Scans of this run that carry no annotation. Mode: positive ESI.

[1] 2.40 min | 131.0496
INTENSE [above 50% of base peak]:
131.048
MODERATE [15-50%]:
103.048,104.054

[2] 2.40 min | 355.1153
INTENSE [above 50% of base peak]:
189.058
MODERATE [15-50%]:
149.042,187.083,189.099,215.009,222.052,240.033,259.120,260.023,279.146,285.063,319.132,337.188,339.124,353.140,353.195
FAINT [below 15%]:
209.077,244.208,245.018,280.146,337.121,339.163

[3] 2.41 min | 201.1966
INTENSE [above 50% of base peak]:
201.193
FAINT [below 15%]:
86.101,95.045,96.042,99.079,101.064,121.855,154.096,184.135,184.172,185.171

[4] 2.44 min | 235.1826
INTENSE [above 50% of base peak]:
235.183
FAINT [below 15%]:
84.083,86.086,105.069,106.075,133.058,160.116,161.135,167.035,174.077,175.123,218.152

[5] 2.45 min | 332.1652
INTENSE [above 50% of base peak]:
149.063
MODERATE [15-50%]:
164.097
FAINT [below 15%]:
103.121,150.056,162.115,171.103,172.084,175.053,177.046,181.128,187.098,213.174,233.084,240.153,244.193,261.147,264.062,314.201,315.099,315.182,316.168,330.192

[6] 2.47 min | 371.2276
INTENSE [above 50% of base peak]:
103.130,133.084,163.078,172.090,177.071,178.119,179.097,186.169,242.055,318.179,369.186,369.235
MODERATE [15-50%]:
117.099,141.092,144.136,171.001,177.108,208.094,297.185,319.151,354.216,356.207

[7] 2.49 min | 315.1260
INTENSE [above 50% of base peak]:
149.064
FAINT [below 15%]:
93.074,95.085,148.984,149.009,170.125,176.074,194.132,214.012,216.111,218.123,223.115,226.046,259.180,261.098,261.143,271.190,278.152,279.181,295.152,296.193,298.181

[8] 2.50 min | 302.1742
INTENSE [above 50% of base peak]:
116.073,124.129,145.044,146.079,155.103,209.111,227.121,236.159,242.182,244.199,250.184,252.200,258.170,259.224,267.211,271.090,272.186,282.200,284.242,285.139
MODERATE [15-50%]:
222.188,251.150

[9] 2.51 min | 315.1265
INTENSE [above 50% of base peak]:
149.062
FAINT [below 15%]:
105.020,105.038,111.008,149.015,150.070,150.123,158.122,207.128,232.161,233.058,259.090,277.040,278.142,279.095,280.126,281.216,295.156,296.184,297.189,298.206

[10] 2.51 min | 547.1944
INTENSE [above 50% of base peak]:
337.105
FAINT [below 15%]:
103.038,172.134,180.109,231.065,232.131,233.084,250.071,253.122,256.169,260.093,262.084,267.017,287.090,326.037,338.080,338.107,338.195,339.126,385.426,391.162,545.253

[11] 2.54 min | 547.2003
INTENSE [above 50% of base peak]:
337.104
MODERATE [15-50%]:
338.109
FAINT [below 15%]:
120.959,170.118,174.068,207.097,220.082,233.055,250.084,267.148,275.115,284.135,292.159,301.086,307.092,308.168,337.257,338.000,366.089,448.284,451.244,475.226

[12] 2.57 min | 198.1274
INTENSE [above 50% of base peak]:
198.125
MODERATE [15-50%]:
155.067,157.080
FAINT [below 15%]:
93.060,105.074,117.971

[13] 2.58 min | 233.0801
INTENSE [above 50% of base peak]:
233.081
FAINT [below 15%]:
100.991,109.101,113.065,127.040,158.158,167.042,201.048,214.168

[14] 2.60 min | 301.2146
INTENSE [above 50% of base peak]:
225.092,301.217
MODERATE [15-50%]:
86.090,148.042,159.113,162.072,168.877,178.915,180.152,187.094,196.007,222.066,224.097,226.088,238.168,239.168,245.183,256.197,282.230,284.172,284.231,285.120

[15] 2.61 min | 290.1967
INTENSE [above 50% of base peak]:
290.196
MODERATE [15-50%]:
95.088,175.073,226.187,230.179,237.147,267.249
FAINT [below 15%]:
105.040,170.063,174.069,181.178,184.165,189.091,202.099,212.056,213.165,241.997,243.136,246.129,272.089,272.175,272.197

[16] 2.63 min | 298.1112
INTENSE [above 50% of base peak]:
234.108
MODERATE [15-50%]:
91.054,95.052,166.003,167.058,178.130,188.083,188.119,209.123,210.030,234.071,235.116,279.097,280.107
FAINT [below 15%]:
84.918,102.093,116.076,121.106,191.141,257.241,275.260,280.168

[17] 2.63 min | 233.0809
INTENSE [above 50% of base peak]:
233.081
MODERATE [15-50%]:
196.135
FAINT [below 15%]:
87.967,131.866,160.040,214.073,214.146,215.121

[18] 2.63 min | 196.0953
INTENSE [above 50% of base peak]:
131.085
MODERATE [15-50%]:
151.068

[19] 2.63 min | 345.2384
INTENSE [above 50% of base peak]:
163.082
MODERATE [15-50%]:
105.034,115.079,164.086,174.113,181.082,189.125,194.095,235.987,240.164,245.042,254.051,266.188,266.215,267.052,267.182,285.226,311.134,311.234,315.050,327.174,327.228

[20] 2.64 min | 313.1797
INTENSE [above 50% of base peak]:
149.065
MODERATE [15-50%]:
167.067,170.037,191.157,196.079,198.146,199.033,225.144,263.167,265.135,294.133,296.133,298.117,311.126,311.183
FAINT [below 15%]:
123.056,163.144,178.084,279.191,282.151,285.115,290.185

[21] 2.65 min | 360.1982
INTENSE [above 50% of base peak]:
360.199
MODERATE [15-50%]:
128.073,163.076,169.029,192.146,358.215
FAINT [below 15%]:
105.033,132.100,143.105,156.066,170.089,170.124,172.073,174.043,174.076,185.079,198.076,264.159,280.193,340.234,342.232,344.217

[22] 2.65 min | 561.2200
INTENSE [above 50% of base peak]:
387.131
MODERATE [15-50%]:
249.062,388.138
FAINT [below 15%]:
105.039,130.118,195.036,195.092,213.017,213.048,214.047,229.206,231.052,232.057,247.223,250.066,251.064,337.093,352.210,386.160,389.144,405.110,405.167

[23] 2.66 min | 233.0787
INTENSE [above 50% of base peak]:
233.075
FAINT [below 15%]:
112.112,120.077,130.062,153.152,155.063,165.091,172.144,172.172,207.087,214.112,214.196,218.109,231.233

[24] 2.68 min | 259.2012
INTENSE [above 50% of base peak]:
132.107,145.104,164.056,165.060,176.152,204.045,212.098,257.180,259.199
MODERATE [15-50%]:
124.114,156.137,171.086,180.177,182.166,185.161,196.126,200.117,205.099,206.149,223.070,242.181,249.066

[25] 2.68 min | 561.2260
INTENSE [above 50% of base peak]:
249.066,315.197,386.148,404.163
MODERATE [15-50%]:
230.148,231.051,234.161,250.073,315.133,316.219,333.152,333.189,333.215,385.143,386.081,387.109,403.065,403.177,404.125,508.266,558.126,559.254

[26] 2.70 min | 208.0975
INTENSE [above 50% of base peak]:
105.038,190.087,208.094
FAINT [below 15%]:
93.068,105.021,105.072,149.063,149.100,153.091,191.068,191.096,191.152

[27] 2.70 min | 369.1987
INTENSE [above 50% of base peak]:
196.096,369.203
MODERATE [15-50%]:
197.105
FAINT [below 15%]:
119.037,163.078,167.111,181.088,199.054,222.125,231.098,233.150,235.060,237.112,248.154,252.192,308.112,325.198,335.222,349.200,352.190,367.129,367.172

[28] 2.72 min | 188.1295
INTENSE [above 50% of base peak]:
118.089,142.124,170.113,188.133
MODERATE [15-50%]:
100.030,119.090,160.078,161.082,170.090
FAINT [below 15%]:
141.148,141.983

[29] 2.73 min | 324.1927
INTENSE [above 50% of base peak]:
265.155,324.189
MODERATE [15-50%]:
282.180,307.171,322.146
FAINT [below 15%]:
112.088,125.124,144.113,155.072,170.072,179.051,181.090,212.168,219.094,253.167,259.149,266.158,266.213,267.008,278.969,281.149,288.135

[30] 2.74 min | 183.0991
INTENSE [above 50% of base peak]:
107.090,121.082,156.150

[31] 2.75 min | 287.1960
INTENSE [above 50% of base peak]:
287.199
FAINT [below 15%]:
98.093,100.076,126.106,171.107,172.137,182.153,195.106,206.085,223.104,223.158,223.190,224.157,225.173,226.175,250.189,252.145,258.024,268.192,269.192,270.191,271.183

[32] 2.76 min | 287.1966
INTENSE [above 50% of base peak]:
182.121,241.178,270.179,285.215
MODERATE [15-50%]:
125.104,127.108,135.084,143.104,164.076,174.078,179.107,189.110,199.097,223.145,223.176,224.220,262.155,269.183,270.208,271.150,272.182,282.028

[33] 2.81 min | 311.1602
INTENSE [above 50% of base peak]:
311.163
MODERATE [15-50%]:
207.148,293.134
FAINT [below 15%]:
123.053,165.134,167.105,173.046,174.067,180.090,197.013,206.181,211.058,247.167,251.133,274.108,274.142,277.131,293.154,295.134,295.163,296.199,309.220

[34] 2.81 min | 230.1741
INTENSE [above 50% of base peak]:
116.072
MODERATE [15-50%]:
98.110,102.060,117.076,118.069,125.097,135.086,149.104,167.058,167.108,169.089,184.173,195.099,195.134,211.066,211.191,228.225
FAINT [below 15%]:
109.101,185.159

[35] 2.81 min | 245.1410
INTENSE [above 50% of base peak]:
86.100,87.045,99.078,127.076,137.063,169.138,170.117,180.139,209.137,210.158,212.139,226.183,227.128,227.159,228.121,233.179,243.154,245.143
MODERATE [15-50%]:
125.043,181.115,186.153,194.062

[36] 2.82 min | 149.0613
INTENSE [above 50% of base peak]:
105.073,149.059
MODERATE [15-50%]:
105.037,105.056

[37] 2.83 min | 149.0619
INTENSE [above 50% of base peak]:
105.070,149.060

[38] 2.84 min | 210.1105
INTENSE [above 50% of base peak]:
210.109
MODERATE [15-50%]:
149.059
FAINT [below 15%]:
88.107,105.036,121.066,121.106,125.062,148.987,150.089,157.118,165.132,175.147,189.107,191.069,191.141,191.162,193.115,200.166,206.969

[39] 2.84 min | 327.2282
INTENSE [above 50% of base peak]:
325.138,325.209,327.230
MODERATE [15-50%]:
86.101,112.084,114.084,116.062,140.072,147.084,152.100,181.094,202.152,208.121,213.127,239.215,240.226,252.133,289.195,293.118,306.070,308.191,309.208

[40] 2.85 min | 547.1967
INTENSE [above 50% of base peak]:
337.103
MODERATE [15-50%]:
233.080,338.106
FAINT [below 15%]:
129.140,159.102,177.084,179.120,203.103,221.139,224.142,243.078,251.126,266.129,279.168,281.096,307.154,337.026,340.165,386.088,430.251,545.211,545.273

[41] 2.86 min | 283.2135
INTENSE [above 50% of base peak]:
283.214
MODERATE [15-50%]:
112.069,112.087,123.043,167.067,167.126,177.170,265.142
FAINT [below 15%]:
99.043,102.054,155.103,163.070,169.048,172.132,177.036,179.095,185.103,213.182,234.166,247.171,254.107,281.689

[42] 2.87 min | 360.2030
INTENSE [above 50% of base peak]:
163.076,360.205
MODERATE [15-50%]:
174.076
FAINT [below 15%]:
101.076,124.044,128.074,132.075,160.063,193.136,207.084,232.146,237.146,308.151,314.189,315.163,315.196,325.197,343.092,344.230,358.138,358.185,358.240

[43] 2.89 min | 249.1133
INTENSE [above 50% of base peak]:
95.078,104.995,117.062,117.089,158.082,167.109,171.081,175.101,185.094,187.102,197.009,207.106,208.115,218.082,232.098,237.112,238.058
MODERATE [15-50%]:
167.047,186.827,229.193,231.871

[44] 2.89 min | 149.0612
INTENSE [above 50% of base peak]:
149.062
MODERATE [15-50%]:
105.037

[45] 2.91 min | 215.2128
INTENSE [above 50% of base peak]:
215.213
FAINT [below 15%]:
77.098,125.114,153.094,168.097,169.078,170.072,171.138,181.087,187.070,187.098,187.134,187.163,189.125,197.120,198.181,199.193

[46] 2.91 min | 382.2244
INTENSE [above 50% of base peak]:
215.082
MODERATE [15-50%]:
84.083,183.103,184.140,187.092,197.048,214.937,216.076,240.139,285.686,322.174,323.206,353.674,363.162,363.191,380.165,380.186,382.226
FAINT [below 15%]:
225.165,236.083,249.126,362.177

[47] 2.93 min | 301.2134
INTENSE [above 50% of base peak]:
301.215
MODERATE [15-50%]:
184.134,188.087,240.197,258.205,282.203
FAINT [below 15%]:
86.100,105.066,159.117,170.118,181.100,181.128,188.044,214.155,240.142,241.185,255.086,256.179,260.207,283.184,284.181,285.131

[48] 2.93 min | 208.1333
INTENSE [above 50% of base peak]:
208.137
MODERATE [15-50%]:
121.061,122.063,138.093
FAINT [below 15%]:
103.127,105.033,109.065,123.078,138.060,139.047,139.092,164.142,166.151,173.123,181.175,190.091,191.144

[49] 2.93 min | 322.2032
INTENSE [above 50% of base peak]:
322.206
MODERATE [15-50%]:
121.068,132.070,149.057,171.091,182.154,190.039,195.101,224.103,233.143,248.135,256.159,268.185,275.122,278.159,278.186,284.989,304.207,305.180,306.113,306.183,320.239

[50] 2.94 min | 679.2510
INTENSE [above 50% of base peak]:
365.135
MODERATE [15-50%]:
337.106
FAINT [below 15%]:
181.043,227.131,229.098,242.157,255.122,273.106,284.201,315.107,334.138,338.108,339.123,343.104,351.133,363.099,366.138,367.120,367.167,398.181,421.152,421.189

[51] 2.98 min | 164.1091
INTENSE [above 50% of base peak]:
164.108
MODERATE [15-50%]:
103.057,105.070,122.097,155.129
FAINT [below 15%]:
105.038,107.053,118.999,123.107,147.113

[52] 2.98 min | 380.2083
INTENSE [above 50% of base peak]:
148.077,194.071,210.078,215.083,242.187,271.177,378.227
MODERATE [15-50%]:
99.081,147.041,167.068,169.052,194.036,202.201,217.068,224.141,260.143,266.129,267.058,335.233,338.247,338.686,364.167

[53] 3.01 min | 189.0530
INTENSE [above 50% of base peak]:
189.056
MODERATE [15-50%]:
132.106,155.107
FAINT [below 15%]:
100.112

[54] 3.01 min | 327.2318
INTENSE [above 50% of base peak]:
292.191,309.207,325.217
MODERATE [15-50%]:
89.062,139.045,139.113,163.060,164.043,174.045,187.112,195.076,211.150,223.173,237.098,245.170,266.154,292.049,293.236,307.183,307.221,309.158,310.178

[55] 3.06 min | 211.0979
INTENSE [above 50% of base peak]:
149.061,211.101
MODERATE [15-50%]:
97.103,103.124,104.993,106.027,107.091,149.020,150.060,169.049,194.090
FAINT [below 15%]:
105.020,147.047,188.135,192.130,195.118

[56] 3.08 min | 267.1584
INTENSE [above 50% of base peak]:
267.155
FAINT [below 15%]:
106.038,167.101,171.142,172.120,173.056,187.070,204.064,206.202,209.114,210.122,220.083,225.092,229.095,245.074,248.161,249.094,249.152,249.181,250.118,251.109,258.173

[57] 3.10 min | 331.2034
INTENSE [above 50% of base peak]:
149.061,272.223,331.203
MODERATE [15-50%]:
184.128,270.241,313.183,314.236
FAINT [below 15%]:
105.027,105.079,142.121,144.097,167.105,199.088,225.112,264.116,269.132,273.144,273.226,311.131,314.123,315.115,329.221

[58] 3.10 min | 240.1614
INTENSE [above 50% of base peak]:
169.076,240.163
MODERATE [15-50%]:
105.036,163.085,206.091,221.199
FAINT [below 15%]:
98.055,107.086,109.026,153.125,154.040,161.099,163.058,164.031,164.064,177.095,181.121,182.120,224.086,224.121,224.170,224.218

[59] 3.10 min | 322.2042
INTENSE [above 50% of base peak]:
97.067,121.071,129.025,163.047,163.073,172.059,182.111,189.019,206.127,212.093,230.146,237.128,262.191,265.183,266.213,269.120,279.055,293.119,304.144,304.195,307.247,320.179

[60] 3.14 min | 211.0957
INTENSE [above 50% of base peak]:
211.094
MODERATE [15-50%]:
149.061
FAINT [below 15%]:
95.950,98.109,100.074,105.007,105.038,107.081,109.063,115.116,141.131,150.067,155.051,156.078,163.078,164.111,167.077,173.117,179.008,181.138,182.109,193.092

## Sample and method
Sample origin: Homo sapiens
MS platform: maXis
Method: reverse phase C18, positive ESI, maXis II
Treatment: decomposition of donor body outdoors
Material: skin swab
Extract: 80% methanol
Clinical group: deceased
Project: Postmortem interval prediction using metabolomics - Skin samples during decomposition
